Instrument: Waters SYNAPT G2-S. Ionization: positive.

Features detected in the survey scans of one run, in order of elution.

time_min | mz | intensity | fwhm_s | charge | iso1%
17.10 | 354.2841 | 7.5e2 | 264 | - | -
17.10 | 600.4673 | 7.4e2 | 129 | - | -
17.10 | 208.0327 | 6.9e2 | 85 | - | -
17.10 | 121.0396 | 5.2e2 | 94 | - | -
17.10 | 644.4931 | 5.1e2 | 94 | - | -
17.10 | 210.1689 | 5.0e2 | 81 | - | -
17.10 | 264.1958 | 4.7e2 | 53 | - | -
17.10 | 792.6996 | 3.7e2 | 28 | - | -
17.10 | 769.7059 | 3.3e2 | 25 | - | -
17.10 | 227.1784 | 2.9e2 | 28 | - | -
17.16 | 237.1953 | 1.3e3 | 73 | - | -
17.16 | 504.1063 | 8.0e2 | 80 | - | -
17.16 | 810.7420 | 7.7e2 | 49 | - | -
17.16 | 505.1033 | 7.5e2 | 122 | - | -
17.16 | 149.0453 | 5.4e2 | 146 | - | -
17.16 | 251.1776 | 5.1e2 | 53 | - | -
17.16 | 351.0982 | 4.8e2 | 207 | - | -
17.16 | 283.2636 | 3.2e2 | 57 | - | -
17.22 | 750.5196 | 1.2e3 | 94 | - | -
17.22 | 284.0252 | 9.7e2 | 167 | - | -
17.22 | 431.0852 | 7.3e2 | 207 | - | -
17.22 | 459.2781 | 5.1e2 | 40 | - | -
17.22 | 162.0922 | 5.1e2 | 85 | - | -
17.22 | 248.0590 | 4.9e2 | 119 | - | -
17.22 | 358.0715 | 4.6e2 | 40 | - | -
17.22 | 363.3132 | 4.3e2 | 40 | - | -
17.22 | 154.1223 | 4.1e2 | 49 | - | -
17.22 | 614.4794 | 4.0e2 | 64 | - | -
17.22 | 537.4841 | 4.0e2 | 45 | - | -
17.22 | 811.7619 | 3.9e2 | 49 | - | -
17.22 | 628.4963 | 3.8e2 | 65 | - | -
17.22 | 792.6670 | 3.6e2 | 85 | - | -
17.22 | 665.4648 | 3.6e2 | 49 | - | -
17.22 | 732.5420 | 3.1e2 | 49 | - | -
17.22 | 482.4035 | 3.0e2 | 32 | - | -
17.22 | 125.0603 | 2.6e2 | 28 | - | -
17.30 | 690.1941 | 7.4e2 | 146 | - | -
17.30 | 173.0790 | 5.2e2 | 134 | - | -
17.30 | 381.2498 | 4.7e2 | 142 | - | -
17.36 | 752.2382 | 1.4e3 | 25 | - | -
17.36 | 796.7412 | 8.1e2 | 81 | - | -
17.36 | 487.5046 | 7.4e2 | 97 | - | -
17.36 | 821.7325 | 7.4e2 | 60 | - | -
17.36 | 322.2115 | 7.3e2 | 122 | - | -
17.36 | 324.3264 | 7.3e2 | 89 | - | -
17.36 | 175.1334 | 7.3e2 | 35 | - | -
17.36 | 309.1880 | 6.4e2 | 122 | - | -
17.36 | 341.3532 | 6.3e2 | 53 | - | -
17.36 | 305.1861 | 5.4e2 | 129 | - | -
17.36 | 788.6172 | 5.0e2 | 32 | - | -
17.36 | 845.6912 | 4.9e2 | 137 | - | -
17.36 | 806.7088 | 3.7e2 | 40 | - | -
17.36 | 810.7633 | 3.2e2 | 40 | - | -
17.36 | 816.6446 | 3.1e2 | 65 | - | -
17.36 | 358.0447 | 3.1e2 | 45 | - | -
17.44 | 226.1435 | 1.0e3 | 154 | - | -
17.44 | 170.1368 | 9.4e2 | 227 | - | -
17.44 | 556.4396 | 7.5e2 | 224 | - | -
17.44 | 751.5232 | 7.4e2 | 73 | - | -
17.44 | 170.1178 | 6.8e2 | 94 | - | -
17.44 | 843.6819 | 6.7e2 | 117 | - | -
17.44 | 181.1331 | 6.4e2 | 276 | - | -
17.44 | 241.2357 | 5.2e2 | 85 | - | -
17.44 | 268.9955 | 3.8e2 | 28 | - | -
17.44 | 313.3204 | 3.6e2 | 40 | - | -
17.44 | 176.8747 | 3.0e2 | 40 | - | -
17.50 | 388.2537 | 5.0e2 | 97 | - | -
17.50 | 325.2121 | 4.9e2 | 62 | - | -
17.50 | 362.3677 | 4.7e2 | 97 | - | -
17.50 | 277.1910 | 4.1e2 | 82 | - | -
17.50 | 218.1097 | 3.9e2 | 53 | - | -
17.50 | 236.2016 | 3.6e2 | 81 | - | -
17.50 | 133.1012 | 3.2e2 | 20 | - | -
17.50 | 828.2576 | 3.1e2 | 28 | - | -
17.50 | 701.4110 | 3.0e2 | 28 | - | -
17.58 | 195.1569 | 1.3e3 | 219 | - | -
17.58 | 512.4129 | 7.0e2 | 203 | - | -
17.58 | 809.7375 | 6.9e2 | 57 | - | -
17.58 | 292.1906 | 5.8e2 | 70 | - | -
17.58 | 836.7498 | 5.5e2 | 77 | - | -
17.58 | 723.5192 | 5.2e2 | 28 | - | -
17.58 | 166.1072 | 4.8e2 | 114 | - | -
17.58 | 109.1010 | 4.0e2 | 53 | - | -
17.58 | 324.2312 | 3.5e2 | 53 | - | -
17.58 | 714.5849 | 2.8e2 | 15 | - | -
17.64 | 822.7496 | 1.1e3 | 25 | - | -
17.64 | 849.7664 | 8.3e2 | 80 | - | -
17.64 | 286.3108 | 7.2e2 | 85 | - | -
17.64 | 227.2005 | 5.7e2 | 110 | - | -
17.64 | 832.6817 | 3.8e2 | 24 | - | -
17.64 | 402.3566 | 3.8e2 | 49 | - | -
17.70 | 206.1175 | 1.0e3 | 219 | - | -
17.70 | 504.1074 | 7.8e2 | 138 | - | -
17.70 | 290.0142 | 5.4e2 | 150 | - | -
17.70 | 253.1426 | 4.8e2 | 65 | - | -
17.70 | 584.4698 | 4.6e2 | 85 | - | -
17.70 | 451.3621 | 4.3e2 | 28 | - | -
17.70 | 211.1799 | 3.7e2 | 62 | - | -
17.70 | 345.9892 | 3.7e2 | 110 | - | -
17.70 | 202.1797 | 3.4e2 | 77 | - | -
17.70 | 833.6913 | 3.3e2 | 45 | - | -
17.70 | 357.2126 | 3.3e2 | 49 | - | -
17.70 | 599.5010 | 2.8e2 | 20 | - | -
17.78 | 225.1968 | 5.6e2 | 114 | - | -
17.78 | 135.0807 | 5.4e2 | 49 | - | -
17.78 | 820.7307 | 5.4e2 | 82 | - | -
17.78 | 430.3879 | 4.6e2 | 97 | - | -
17.78 | 833.7390 | 4.3e2 | 28 | - | -
17.78 | 230.1407 | 3.5e2 | 25 | - | -
17.78 | 819.7142 | 3.3e2 | 49 | - | -
17.78 | 119.0861 | 3.1e2 | 20 | - | -
17.83 | 309.2171 | 1.2e3 | 81 | 1 | 22
17.83 | 210.1858 | 1.1e3 | 73 | - | -
17.83 | 797.7438 | 5.6e2 | 114 | - | -
17.83 | 237.1594 | 5.6e2 | 280 | - | -
17.83 | 164.1073 | 5.4e2 | 72 | - | -
17.83 | 223.0273 | 4.2e2 | 45 | - | -
17.83 | 590.4244 | 4.1e2 | 60 | - | -
17.83 | 672.5220 | 4.1e2 | 20 | - | -
17.83 | 806.7224 | 4.0e2 | 65 | - | -
17.83 | 834.7405 | 3.8e2 | 53 | - | -
17.91 | 838.2328 | 9.3e2 | 98 | - | -
17.91 | 369.3835 | 9.2e2 | 135 | - | -
17.91 | 415.2522 | 7.0e2 | 90 | - | -
17.91 | 328.2112 | 6.1e2 | 134 | - | -
17.91 | 644.4918 | 5.5e2 | 90 | - | -
17.91 | 652.4077 | 4.9e2 | 295 | - | -
17.91 | 101.0599 | 4.5e2 | 211 | - | -
17.91 | 250.1903 | 4.3e2 | 178 | - | -
17.91 | 401.9854 | 3.1e2 | 37 | - | -
17.91 | 136.1120 | 2.6e2 | 40 | - | -
17.97 | 294.2059 | 9.5e2 | 137 | - | -
17.97 | 786.5966 | 9.0e2 | 45 | 1 | 47
17.97 | 823.7543 | 6.5e2 | 97 | - | -
17.97 | 105.0335 | 6.1e2 | 269 | - | -
17.97 | 228.1022 | 5.6e2 | 121 | - | -
17.97 | 194.1177 | 3.7e2 | 53 | - | -
17.97 | 221.1370 | 3.2e2 | 60 | - | -
17.97 | 129.1029 | 2.4e2 | 20 | - | -
18.05 | 283.1747 | 1.0e3 | 227 | - | -
18.05 | 242.2834 | 8.6e2 | 247 | - | -
18.05 | 174.0892 | 5.4e2 | 81 | - | -
18.05 | 267.9950 | 5.0e2 | 97 | - | -
18.05 | 817.6701 | 4.3e2 | 110 | - | -
18.05 | 846.7523 | 4.1e2 | 114 | - | -
18.05 | 296.2946 | 4.1e2 | 199 | - | -
18.05 | 783.7225 | 3.4e2 | 94 | - | -
18.11 | 752.2393 | 1.3e3 | 20 | - | -
18.11 | 237.1960 | 1.2e3 | 178 | - | -
18.11 | 102.0917 | 8.5e2 | 35 | - | -
18.11 | 723.5099 | 7.6e2 | 295 | - | -
18.11 | 835.7469 | 5.7e2 | 80 | - | -
18.11 | 540.4446 | 5.2e2 | 102 | - | -
18.11 | 311.2687 | 4.5e2 | 57 | - | -
18.11 | 319.2825 | 4.2e2 | 92 | - | -
18.11 | 371.3256 | 3.3e2 | 24 | - | -
18.11 | 780.2395 | 3.2e2 | 25 | - | -
18.17 | 327.2004 | 1.4e3 | 251 | - | -
18.17 | 399.2500 | 8.4e2 | 126 | - | -
18.17 | 176.1067 | 7.4e2 | 154 | - | -
18.17 | 199.1801 | 7.4e2 | 174 | - | -
18.17 | 224.0594 | 7.2e2 | 167 | - | -
18.17 | 343.2951 | 5.8e2 | 179 | - | -
18.17 | 320.2933 | 4.0e2 | 77 | - | -
18.17 | 308.2327 | 3.7e2 | 64 | - | -
18.17 | 808.7442 | 3.7e2 | 28 | - | -
18.17 | 313.3222 | 3.5e2 | 28 | - | -
18.17 | 846.6948 | 2.7e2 | 57 | - | -
18.25 | 210.1848 | 9.6e2 | 105 | - | -
18.25 | 323.1960 | 6.9e2 | 247 | - | -
18.25 | 327.3807 | 6.6e2 | 182 | - | -
18.25 | 432.2783 | 5.5e2 | 232 | - | -
18.25 | 496.4188 | 5.3e2 | 37 | - | -
18.25 | 267.9987 | 4.5e2 | 70 | - | -
18.25 | 651.1402 | 4.4e2 | 33 | - | -
18.25 | 665.4560 | 4.4e2 | 57 | - | -
18.25 | 340.3937 | 3.6e2 | 42 | - | -
18.25 | 264.1960 | 3.5e2 | 45 | - | -
18.25 | 163.0606 | 2.7e2 | 32 | - | -
18.31 | 277.1903 | 5.5e2 | 98 | - | -
18.31 | 127.0728 | 4.8e2 | 150 | - | -
18.31 | 754.2423 | 4.3e2 | 52 | - | -
18.31 | 225.1600 | 4.2e2 | 122 | - | -
18.31 | 198.1854 | 3.5e2 | 33 | - | -
18.31 | 570.4564 | 3.5e2 | 65 | - | -
18.31 | 765.2194 | 3.3e2 | 33 | - | -
18.31 | 696.4313 | 3.3e2 | 73 | - | -
18.39 | 225.1956 | 7.6e2 | 77 | - | -
18.39 | 512.4169 | 6.4e2 | 53 | - | -
18.39 | 137.0961 | 5.9e2 | 49 | - | -
18.39 | 786.6087 | 4.3e2 | 20 | - | -
18.39 | 355.2156 | 4.2e2 | 40 | - | -
18.39 | 374.3436 | 4.0e2 | 37 | - | -
18.39 | 413.2635 | 3.6e2 | 62 | - | -
18.39 | 369.4257 | 3.3e2 | 32 | - | -
18.39 | 315.1749 | 3.0e2 | 32 | - | -
18.45 | 283.0462 | 1.1e3 | 32 | - | -
18.45 | 348.3258 | 9.4e2 | 174 | - | -
18.45 | 689.2056 | 9.3e2 | 37 | - | -
18.45 | 519.1325 | 7.5e2 | 77 | - | -
